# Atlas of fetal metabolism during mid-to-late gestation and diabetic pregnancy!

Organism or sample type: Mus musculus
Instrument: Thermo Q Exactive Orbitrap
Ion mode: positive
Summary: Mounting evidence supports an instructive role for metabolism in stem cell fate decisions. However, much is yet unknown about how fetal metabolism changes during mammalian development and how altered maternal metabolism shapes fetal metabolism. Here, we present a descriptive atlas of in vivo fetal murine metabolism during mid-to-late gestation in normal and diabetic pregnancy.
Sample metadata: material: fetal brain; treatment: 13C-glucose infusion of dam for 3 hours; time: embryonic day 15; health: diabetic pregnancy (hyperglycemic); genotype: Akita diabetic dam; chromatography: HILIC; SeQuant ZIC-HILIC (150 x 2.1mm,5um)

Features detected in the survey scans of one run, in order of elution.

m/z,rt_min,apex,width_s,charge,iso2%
218.983,13.03,1.9e4,189,-,-
408.186,13.03,1.6e4,20,-,-
235.055,13.03,1.5e4,20,-,-
253.095,13.03,1.4e4,37,-,-
235.097,13.03,1.1e4,24,-,-
370.231,13.03,8.6e3,344,-,-
300.200,13.03,7.5e3,132,-,-
145.096,13.03,7.4e3,336,-,-
193.143,13.03,7.3e3,40,-,-
205.117,13.03,6.3e3,24,-,-
175.102,13.09,5.8e4,27,-,-
175.130,13.09,2.8e4,34,-,-
213.074,13.09,2.6e4,24,-,-
277.072,13.09,1.8e4,27,-,-
259.074,13.09,1.6e4,23,-,-
313.074,13.09,9.5e3,17,-,-
197.153,13.09,7.3e3,354,-,-
87.079,13.09,6.8e3,13,-,-
218.101,13.09,6.6e3,48,-,-
81.045,13.09,6.2e3,76,-,-
175.142,13.14,1.5e5,20,-,-
255.096,13.14,7.4e4,37,1,-
275.090,13.14,2.8e4,278,-,-
212.080,13.14,2.5e4,309,-,-
391.050,13.14,1.2e4,23,-,-
709.788,13.14,9.9e3,83,-,-
317.045,13.14,9.8e3,23,-,-
82.014,13.14,8.6e3,323,-,-
264.158,13.14,8.1e3,326,-,-
201.123,13.14,6.2e3,168,-,-
164.066,13.20,2.1e5,433,1,-
123.040,13.20,1.3e5,508,-,-
175.181,13.20,5.6e4,24,-,-
215.015,13.20,1.6e4,100,-,-
332.052,13.20,9.7e3,83,-,-
262.906,13.20,6.7e3,38,-,-
198.148,13.20,6.0e3,30,-,-
146.117,13.20,5.2e3,41,-,-
137.070,13.26,2.1e5,24,1,-
242.998,13.26,1.4e4,213,-,-
336.913,13.26,9.9e3,17,-,-
174.935,13.26,7.7e3,17,-,-
174.148,13.26,5.7e3,34,-,-
212.058,13.31,6.7e4,41,-,-
221.022,13.31,6.5e3,248,-,-
214.179,13.31,6.3e3,282,-,-
353.205,13.31,5.6e3,34,-,-
320.216,13.37,3.6e4,38,1,-
166.064,13.37,3.1e4,433,-,-
163.032,13.37,2.8e4,306,-,-
223.953,13.37,2.3e4,182,-,-
125.037,13.37,2.0e4,433,-,-
217.949,13.37,1.7e4,199,-,-
212.065,13.37,1.4e4,31,-,-
354.034,13.37,1.4e4,153,-,-
164.008,13.37,1.0e4,79,-,-
193.001,13.37,9.4e3,178,-,-
226.107,13.37,6.9e3,45,-,-
259.962,13.37,5.2e3,24,-,-
203.006,13.43,3.9e4,212,-,-
201.972,13.43,2.0e4,202,-,-
180.903,13.43,7.9e3,143,-,-
195.973,13.43,7.1e3,265,-,-
415.209,13.43,6.4e3,48,-,-
451.117,13.48,8.7e4,21,1,-
473.099,13.48,3.7e4,17,-,-
189.161,13.48,2.5e4,21,-,-
158.921,13.48,1.0e4,175,-,-
239.931,13.48,1.0e4,296,-,-
134.044,13.48,6.7e3,88,-,-
216.159,13.48,6.2e3,296,-,-
154.086,13.48,5.6e3,262,-,-
213.122,13.48,5.4e3,99,-,-
258.205,13.48,5.3e3,28,-,-
211.116,13.54,3.9e4,27,-,-
189.105,13.54,3.5e4,24,-,-
189.143,13.54,2.4e4,28,-,-
189.122,13.54,1.3e4,42,-,-
233.098,13.54,1.1e4,21,-,-
189.203,13.54,8.4e3,21,-,-
198.006,13.54,7.0e3,83,-,-
189.169,13.54,6.7e3,17,-,-
140.021,13.54,6.4e3,265,-,-
112.076,13.54,6.3e3,234,-,-
249.195,13.54,5.8e3,17,-,-
227.138,13.54,4.6e3,31,-,-
190.131,13.60,6.2e4,27,-,-
212.130,13.60,5.5e4,52,-,-
144.112,13.60,3.9e4,27,-,-
212.074,13.60,2.8e4,25,-,-
400.221,13.60,2.5e4,24,-,-
220.924,13.60,1.8e4,199,-,-
212.137,13.60,1.4e4,79,-,-
252.129,13.60,1.1e4,27,-,-
172.107,13.60,9.9e3,17,-,-
251.095,13.60,8.4e3,17,-,-
124.003,13.60,7.2e3,283,-,-
113.071,13.60,6.6e3,189,-,-
260.009,13.60,6.1e3,59,-,-
146.165,13.65,9.5e4,592,-,-
